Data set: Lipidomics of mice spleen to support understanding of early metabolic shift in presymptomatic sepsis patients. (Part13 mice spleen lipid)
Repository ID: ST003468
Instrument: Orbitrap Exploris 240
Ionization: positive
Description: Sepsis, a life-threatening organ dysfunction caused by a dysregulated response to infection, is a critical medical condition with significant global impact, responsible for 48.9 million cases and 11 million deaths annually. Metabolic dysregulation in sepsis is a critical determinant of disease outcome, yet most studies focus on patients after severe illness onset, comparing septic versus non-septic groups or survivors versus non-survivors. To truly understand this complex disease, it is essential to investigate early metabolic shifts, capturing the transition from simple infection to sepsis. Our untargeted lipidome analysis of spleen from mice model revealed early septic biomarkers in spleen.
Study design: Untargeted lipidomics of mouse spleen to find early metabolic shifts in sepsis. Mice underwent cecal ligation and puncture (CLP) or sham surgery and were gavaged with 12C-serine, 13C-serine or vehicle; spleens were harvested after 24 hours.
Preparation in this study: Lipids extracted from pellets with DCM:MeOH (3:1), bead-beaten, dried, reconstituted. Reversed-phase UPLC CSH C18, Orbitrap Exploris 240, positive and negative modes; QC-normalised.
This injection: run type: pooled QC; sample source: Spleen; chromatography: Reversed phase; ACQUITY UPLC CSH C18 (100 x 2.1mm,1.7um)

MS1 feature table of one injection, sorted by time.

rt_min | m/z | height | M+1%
13.89 | 360.363 | 1.0e6 | -
13.89 | 638.656 | 6.7e5 | -
13.89 | 766.655 | 5.8e5 | -
13.90 | 668.595 | 6.4e6 | 52
13.90 | 698.256 | 6.2e6 | -
13.90 | 699.256 | 5.0e6 | 69
13.90 | 680.480 | 2.8e6 | -
13.90 | 1210.271 | 2.0e6 | -
13.90 | 1141.206 | 1.3e6 | -
13.92 | 628.603 | 4.2e6 | 43
13.92 | 719.702 | 3.8e6 | -
13.92 | 1117.349 | 2.5e6 | -
13.92 | 664.458 | 2.3e6 | -
13.93 | 1261.371 | 5.0e6 | -
13.93 | 1288.270 | 2.7e6 | 55
13.93 | 1118.331 | 2.6e6 | -
13.93 | 1341.336 | 2.5e6 | 98
13.94 | 203.086 | 7.4e6 | -
13.94 | 1224.528 | 5.8e6 | -
13.94 | 285.010 | 5.1e6 | -
13.94 | 1247.360 | 5.1e6 | -
13.94 | 1172.305 | 4.3e6 | -
13.94 | 268.978 | 4.1e6 | -
13.94 | 1205.326 | 3.4e6 | 116
13.94 | 305.092 | 3.2e6 | -
13.94 | 1088.323 | 3.0e6 | 101
13.94 | 305.591 | 2.5e6 | -
13.94 | 300.061 | 2.4e6 | -
13.94 | 305.841 | 2.1e6 | -
13.94 | 445.120 | 1.6e6 | -
13.95 | 1139.253 | 4.2e6 | -
13.95 | 1310.195 | 4.2e6 | 100
13.95 | 429.089 | 4.0e6 | -
13.95 | 305.342 | 2.8e6 | -
13.95 | 225.043 | 2.6e6 | -
13.95 | 227.449 | 2.4e6 | -
13.95 | 1448.256 | 2.2e6 | -
13.95 | 1268.381 | 2.2e6 | -
13.95 | 283.030 | 1.9e6 | -
13.96 | 1174.304 | 7.1e6 | 45
13.96 | 1173.306 | 5.7e6 | -
13.96 | 1368.262 | 3.2e6 | 82
13.96 | 1164.286 | 3.2e6 | -
13.96 | 1366.259 | 2.7e6 | -
13.96 | 1122.235 | 1.5e6 | -
13.97 | 299.062 | 6.6e6 | -
13.97 | 308.026 | 1.7e6 | -
13.97 | 415.037 | 1.5e6 | -
13.98 | 801.685 | 6.2e6 | 62
13.98 | 203.081 | 3.5e6 | -
13.98 | 260.338 | 1.2e6 | -
13.99 | 1082.378 | 7.0e6 | 85
13.99 | 1041.191 | 6.6e6 | -
13.99 | 1041.483 | 6.4e6 | -
13.99 | 963.251 | 5.4e6 | 82
13.99 | 1387.289 | 4.6e6 | -
13.99 | 936.306 | 4.6e6 | 84
13.99 | 821.223 | 4.4e6 | -
13.99 | 999.289 | 4.0e6 | 95
13.99 | 1081.362 | 3.1e6 | -
13.99 | 1280.225 | 2.1e6 | -
13.99 | 1030.189 | 1.9e6 | -
13.99 | 1141.209 | 1.8e6 | -
13.99 | 1264.207 | 1.6e6 | -
13.99 | 1250.228 | 1.6e6 | -
13.99 | 926.271 | 1.0e6 | -
14.00 | 1446.258 | 4.9e6 | 65
14.00 | 983.297 | 3.5e6 | 98
14.00 | 982.295 | 2.8e6 | -
14.00 | 1340.337 | 2.4e6 | -
14.00 | 1327.317 | 2.1e6 | -
14.00 | 1342.337 | 1.5e6 | 106
14.00 | 1195.224 | 1.2e6 | -
14.00 | 1415.223 | 1.1e6 | -
14.01 | 1322.325 | 5.0e6 | 118
14.01 | 564.644 | 3.1e6 | 44
14.01 | 1158.365 | 1.6e6 | 91
14.01 | 1393.188 | 1.3e6 | -
14.02 | 1116.343 | 5.5e6 | -
14.02 | 1073.308 | 3.7e6 | -
14.02 | 1252.222 | 1.9e6 | -
14.02 | 1281.312 | 1.9e6 | 95
14.02 | 764.574 | 1.1e6 | -
14.02 | 1313.297 | 9.0e5 | -
14.03 | 966.317 | 3.1e6 | -
14.03 | 968.315 | 2.5e6 | 67
14.03 | 1039.252 | 1.6e6 | -
14.03 | 1177.036 | 1.4e6 | -
14.03 | 1178.383 | 1.4e6 | -
14.03 | 852.250 | 7.5e5 | -
14.03 | 808.622 | 7.0e5 | -
14.05 | 1208.298 | 6.7e6 | -
14.05 | 1207.298 | 4.8e6 | -
14.05 | 1081.236 | 4.1e6 | 60
14.05 | 1118.337 | 3.6e6 | 62
14.05 | 1080.241 | 2.9e6 | -
14.05 | 1203.227 | 2.7e6 | -
14.05 | 1371.364 | 2.4e6 | 111
14.05 | 1161.185 | 2.3e6 | 72
14.05 | 1079.233 | 2.2e6 | -
14.05 | 1095.216 | 2.2e6 | 106
14.05 | 1202.225 | 2.1e6 | -
14.05 | 1197.140 | 2.0e6 | 113
14.05 | 1040.255 | 1.9e6 | 67
14.05 | 1370.364 | 1.8e6 | -
14.05 | 949.197 | 1.3e6 | 86
14.05 | 876.267 | 1.3e6 | 76
14.05 | 776.652 | 1.2e6 | 59
14.05 | 1141.736 | 1.1e6 | -
14.05 | 1248.289 | 9.8e5 | 66
14.05 | 1345.242 | 9.8e5 | -
14.05 | 1446.164 | 9.4e5 | 76
14.05 | 1328.308 | 9.0e5 | -
14.05 | 1070.133 | 8.0e5 | -
14.05 | 389.397 | 6.9e5 | -
14.05 | 1403.242 | 5.6e5 | -
14.06 | 1102.318 | 4.5e6 | 100
14.06 | 1159.184 | 1.9e6 | 95
14.06 | 610.184 | 5.2e5 | -
14.07 | 593.598 | 1.5e6 | 39
14.07 | 1190.381 | 1.5e6 | -
14.07 | 666.687 | 1.5e6 | 33
14.08 | 966.226 | 5.7e6 | 84
14.08 | 1228.297 | 2.4e6 | -
14.08 | 1476.243 | 2.1e6 | 139
14.08 | 681.484 | 1.3e6 | -
14.08 | 1481.244 | 1.2e6 | 62
14.08 | 1023.290 | 9.5e5 | -
14.08 | 1132.277 | 8.5e5 | 104
14.08 | 548.504 | 5.4e5 | -
14.09 | 663.454 | 3.8e6 | -
14.09 | 1001.288 | 2.2e6 | -
14.09 | 1026.282 | 1.2e6 | 102
14.09 | 750.558 | 8.0e5 | -
14.09 | 1197.224 | 6.0e5 | -
14.10 | 878.700 | 8.0e5 | 64
14.10 | 963.253 | 7.8e5 | -
14.10 | 1152.315 | 6.6e5 | -
14.11 | 1297.355 | 1.7e6 | 94
14.11 | 1140.212 | 1.3e6 | -
14.11 | 1119.362 | 8.8e5 | -
14.12 | 1159.290 | 7.4e6 | 95
14.12 | 1158.289 | 6.4e6 | -
14.12 | 1252.226 | 3.8e6 | 77
14.12 | 982.253 | 3.0e6 | 86
14.12 | 1250.225 | 2.8e6 | 104
14.12 | 1137.172 | 2.3e6 | 81
14.12 | 1142.264 | 2.0e6 | 107
14.12 | 1357.249 | 1.9e6 | 44
14.12 | 1354.252 | 1.8e6 | 109
14.12 | 722.528 | 1.6e6 | -
14.12 | 1010.252 | 1.6e6 | 90
14.12 | 708.512 | 1.5e6 | 45
14.12 | 634.613 | 1.3e6 | 44
14.12 | 1099.216 | 1.3e6 | 77
14.12 | 1157.183 | 1.1e6 | 58
14.12 | 1296.352 | 1.0e6 | -
14.12 | 1300.344 | 9.5e5 | -
14.12 | 1155.183 | 9.3e5 | 94
14.12 | 1306.291 | 7.7e5 | 113
14.12 | 852.685 | 6.1e5 | -
14.12 | 1473.342 | 6.1e5 | -
14.12 | 1157.268 | 5.3e5 | -
14.13 | 1190.310 | 5.4e6 | 116
14.13 | 1138.252 | 4.0e6 | -
14.13 | 1263.357 | 3.7e6 | 115
14.13 | 1262.358 | 2.8e6 | -
14.13 | 1024.340 | 2.2e6 | 80
14.13 | 1372.268 | 1.2e6 | 54
14.13 | 1052.372 | 1.2e6 | -
14.13 | 648.629 | 9.1e5 | -
14.13 | 1229.222 | 8.9e5 | -
14.13 | 1010.167 | 5.8e5 | -
14.13 | 1227.220 | 5.7e5 | -
14.13 | 892.207 | 5.1e5 | -
14.13 | 894.206 | 5.0e5 | -
14.14 | 1054.371 | 1.8e6 | -
14.14 | 1053.373 | 1.3e6 | -
14.14 | 1421.273 | 1.1e6 | -
14.14 | 628.195 | 1.1e6 | 59
14.14 | 1038.355 | 1.1e6 | 71
14.14 | 758.606 | 6.1e5 | -
14.15 | 1100.303 | 1.0e6 | 110
14.15 | 1069.131 | 6.0e5 | -
14.15 | 1350.156 | 5.5e5 | -
14.16 | 1206.228 | 5.7e6 | -
14.16 | 1218.256 | 5.6e6 | -
14.16 | 798.682 | 3.5e6 | 61
14.16 | 1203.227 | 2.4e6 | -
14.16 | 1182.416 | 2.0e6 | 107
14.16 | 772.257 | 1.8e6 | -
14.16 | 1202.227 | 1.8e6 | -
14.16 | 1273.257 | 1.5e6 | -
14.16 | 1142.167 | 1.5e6 | -
14.16 | 1118.343 | 1.3e6 | -
14.16 | 892.299 | 1.3e6 | -
14.16 | 1161.185 | 1.3e6 | -
14.16 | 1311.299 | 1.1e6 | -
14.16 | 565.567 | 9.3e5 | -
14.16 | 982.300 | 9.0e5 | -
14.16 | 739.552 | 7.6e5 | -
14.16 | 1071.131 | 6.0e5 | -
14.18 | 1271.258 | 7.5e6 | -
14.18 | 889.303 | 4.1e6 | 68
14.18 | 888.304 | 4.0e6 | -
14.18 | 770.259 | 2.4e6 | -
14.18 | 1190.383 | 1.9e6 | -
14.18 | 1252.331 | 1.0e6 | 90
14.18 | 821.668 | 9.7e5 | -
14.19 | 1280.368 | 5.2e6 | 126
14.19 | 1444.374 | 1.4e6 | 138
14.19 | 844.680 | 1.4e6 | -
14.19 | 1286.359 | 6.6e5 | -
14.21 | 1260.324 | 6.1e6 | 90
14.21 | 355.070 | 3.7e6 | -
14.21 | 758.258 | 3.1e6 | 43
14.21 | 268.978 | 3.0e6 | -
14.21 | 1353.535 | 1.7e6 | -
14.21 | 227.450 | 1.5e6 | -
14.22 | 203.086 | 5.7e6 | -
14.22 | 299.062 | 4.8e6 | -
14.22 | 1295.104 | 4.6e6 | 106
14.22 | 359.028 | 4.1e6 | 36
14.22 | 1259.328 | 4.0e6 | -
14.22 | 1296.624 | 3.8e6 | -
14.22 | 1279.341 | 3.8e6 | -
14.22 | 429.089 | 3.3e6 | -
14.22 | 285.010 | 2.7e6 | -
14.22 | 323.848 | 2.2e6 | 63
14.22 | 1295.684 | 2.1e6 | -
14.22 | 324.097 | 2.0e6 | -
14.22 | 323.597 | 1.8e6 | -
14.22 | 324.085 | 1.7e6 | -
14.22 | 323.835 | 1.7e6 | -
14.22 | 1310.382 | 1.4e6 | -
14.23 | 1296.525 | 6.9e6 | 79
14.23 | 1335.394 | 3.9e6 | -
14.23 | 1321.380 | 3.8e6 | -
14.23 | 837.681 | 2.3e6 | 61
14.23 | 924.270 | 1.6e6 | 45
14.23 | 324.335 | 1.5e6 | -
14.23 | 225.043 | 1.2e6 | -
14.24 | 1284.364 | 3.8e6 | -
14.24 | 1448.377 | 1.5e6 | -
14.25 | 1414.379 | 1.7e6 | -
14.25 | 1205.374 | 9.7e5 | -
14.26 | 1160.345 | 4.5e6 | 103
14.26 | 1412.378 | 1.6e6 | -
14.26 | 1252.330 | 9.2e5 | 97
14.26 | 554.176 | 8.2e5 | -
14.26 | 664.457 | 7.2e5 | -
14.27 | 635.501 | 5.4e6 | 42
14.27 | 1370.360 | 1.0e6 | -
14.27 | 687.514 | 9.3e5 | -
14.28 | 579.535 | 6.8e6 | 43
14.28 | 1308.300 | 1.8e6 | 92
14.28 | 1447.382 | 1.4e6 | -
14.28 | 1342.338 | 1.3e6 | -
14.28 | 1392.186 | 7.3e5 | -
14.28 | 688.519 | 7.1e5 | -
14.28 | 836.236 | 5.6e5 | -
14.29 | 1084.305 | 3.2e6 | 70
14.29 | 1144.272 | 2.4e6 | -
14.29 | 1146.264 | 2.3e6 | -
14.29 | 647.459 | 2.0e6 | -
14.30 | 1112.340 | 4.7e6 | 101
14.30 | 1123.241 | 1.7e6 | -
14.30 | 1177.303 | 1.7e6 | 80
14.30 | 1333.224 | 1.4e6 | -
14.30 | 1158.291 | 1.3e6 | -
14.30 | 1162.274 | 1.1e6 | -
14.30 | 1167.366 | 9.6e5 | -
14.30 | 1288.272 | 9.4e5 | -
14.30 | 1250.321 | 8.4e5 | -
14.30 | 278.584 | 7.6e5 | -
14.30 | 1099.215 | 7.2e5 | -
14.30 | 750.557 | 5.4e5 | -
14.32 | 1156.393 | 6.6e6 | -
14.32 | 1115.193 | 5.3e6 | 108
14.32 | 1116.514 | 5.0e6 | 62
14.32 | 1155.381 | 4.0e6 | -
14.32 | 299.062 | 3.7e6 | -
14.32 | 355.070 | 3.3e6 | 35
14.32 | 359.029 | 3.0e6 | -
14.32 | 1038.271 | 2.9e6 | 91
14.32 | 778.590 | 2.8e6 | 57
14.32 | 1100.326 | 2.7e6 | 63
14.32 | 1037.271 | 2.4e6 | -
14.32 | 1099.327 | 2.3e6 | -
14.32 | 268.978 | 1.7e6 | -
14.32 | 1115.562 | 1.6e6 | -
14.32 | 894.694 | 1.6e6 | -
14.32 | 1098.321 | 1.3e6 | -
14.32 | 776.232 | 1.2e6 | -
14.32 | 640.588 | 1.2e6 | 43
14.32 | 1341.334 | 1.2e6 | -
14.32 | 279.093 | 1.1e6 | -
14.32 | 278.593 | 1.0e6 | -
14.32 | 1190.264 | 1.0e6 | -
14.32 | 278.843 | 9.2e5 | -
14.32 | 804.486 | 8.7e5 | -
14.32 | 279.342 | 8.3e5 | -
14.32 | 851.252 | 7.6e5 | -
14.32 | 1330.314 | 7.5e5 | -
14.32 | 278.834 | 7.4e5 | -
14.32 | 283.175 | 5.8e5 | -
14.33 | 1115.483 | 5.0e6 | -
14.33 | 1141.368 | 2.1e6 | -
14.33 | 285.010 | 1.6e6 | -
14.33 | 1447.258 | 1.1e6 | -
14.33 | 645.544 | 1.0e6 | -
14.33 | 716.640 | 9.1e5 | -
14.33 | 227.022 | 7.2e5 | -
14.33 | 372.102 | 6.6e5 | -
14.34 | 1186.358 | 5.8e6 | 108
14.34 | 950.285 | 2.3e6 | 79
14.34 | 721.595 | 8.8e5 | -
14.35 | 1281.307 | 4.9e6 | 112
14.35 | 1280.305 | 3.6e6 | -
14.35 | 1012.323 | 3.1e6 | 59
14.35 | 1011.325 | 3.0e6 | -
14.35 | 1010.323 | 2.8e6 | -
14.35 | 1285.300 | 1.5e6 | -
14.35 | 1338.382 | 1.4e6 | -
14.35 | 1159.290 | 1.1e6 | -
14.35 | 1336.381 | 1.1e6 | -
14.35 | 744.593 | 8.8e5 | 54
14.35 | 1302.353 | 7.9e5 | -
14.35 | 770.258 | 7.4e5 | -
14.35 | 722.528 | 5.7e5 | -
14.35 | 967.225 | 5.5e5 | 85
14.36 | 1145.274 | 1.9e6 | -
14.36 | 1368.271 | 1.1e6 | 120
14.36 | 1372.268 | 9.0e5 | 50
14.36 | 1147.267 | 6.8e5 | -
14.36 | 980.333 | 6.0e5 | -
14.37 | 1355.361 | 2.1e6 | -
14.37 | 1354.346 | 1.2e6 | -
14.37 | 1224.339 | 1.1e6 | -
14.38 | 1476.242 | 2.7e6 | 138
14.38 | 1370.362 | 1.0e6 | -
14.38 | 1374.368 | 8.0e5 | -
14.38 | 554.176 | 7.2e5 | -
14.39 | 772.274 | 3.3e6 | 70
14.39 | 686.585 | 3.2e6 | 45
14.39 | 1101.304 | 1.1e6 | 82
14.39 | 870.696 | 1.0e6 | 55
14.39 | 1100.303 | 8.6e5 | -
14.39 | 1161.280 | 8.0e5 | -
14.39 | 693.688 | 5.8e5 | -
14.39 | 852.249 | 4.9e5 | -
14.40 | 707.704 | 2.2e6 | 43
14.40 | 1318.231 | 1.6e6 | 84
14.40 | 1354.253 | 9.9e5 | -
14.40 | 968.316 | 7.5e5 | 68
14.40 | 1233.384 | 6.0e5 | 65
14.40 | 1284.277 | 5.6e5 | 119
14.41 | 892.244 | 7.5e6 | 82
14.41 | 1232.273 | 2.1e6 | 95
14.41 | 1307.400 | 1.8e6 | 87
14.41 | 1176.210 | 1.6e6 | 107
14.41 | 1306.399 | 1.4e6 | -
14.41 | 966.317 | 7.8e5 | -
14.41 | 949.307 | 5.5e5 | -
14.42 | 834.679 | 6.6e6 | 55
14.42 | 622.614 | 6.3e6 | 51
14.42 | 644.596 | 4.2e6 | 39
14.42 | 604.603 | 2.5e6 | 46
14.42 | 695.703 | 1.5e6 | 54
14.42 | 1355.253 | 1.5e6 | -
14.42 | 990.407 | 9.7e5 | -
14.42 | 1193.256 | 9.6e5 | -
14.42 | 1280.371 | 9.4e5 | 106
14.42 | 992.408 | 8.4e5 | -
14.42 | 1423.273 | 5.9e5 | 54
14.42 | 1250.230 | 5.3e5 | -
14.43 | 906.260 | 7.1e6 | 76
14.43 | 1263.357 | 6.0e6 | 99
14.43 | 1262.355 | 4.3e6 | -
14.43 | 1388.289 | 2.1e6 | -
14.43 | 1256.437 | 1.4e6 | 95
14.43 | 1296.287 | 1.2e6 | 80
14.43 | 1259.436 | 1.0e6 | -
14.43 | 794.688 | 7.9e5 | -
14.43 | 817.715 | 6.8e5 | -
14.43 | 1269.336 | 6.7e5 | -
14.43 | 1460.317 | 5.0e5 | 54
14.45 | 1001.288 | 5.1e5 | -
14.46 | 355.070 | 2.6e6 | 24
14.46 | 285.010 | 1.6e6 | -
14.46 | 1394.402 | 1.3e6 | -
14.46 | 343.102 | 8.1e5 | -
14.46 | 225.043 | 7.2e5 | -
14.46 | 638.656 | 7.0e5 | -
14.46 | 1433.339 | 5.6e5 | -
14.46 | 519.138 | 5.0e5 | -
14.47 | 1369.212 | 7.0e6 | 121
14.47 | 1389.309 | 6.8e6 | 119
14.47 | 1371.603 | 5.7e6 | 81
14.47 | 1368.165 | 5.5e6 | -
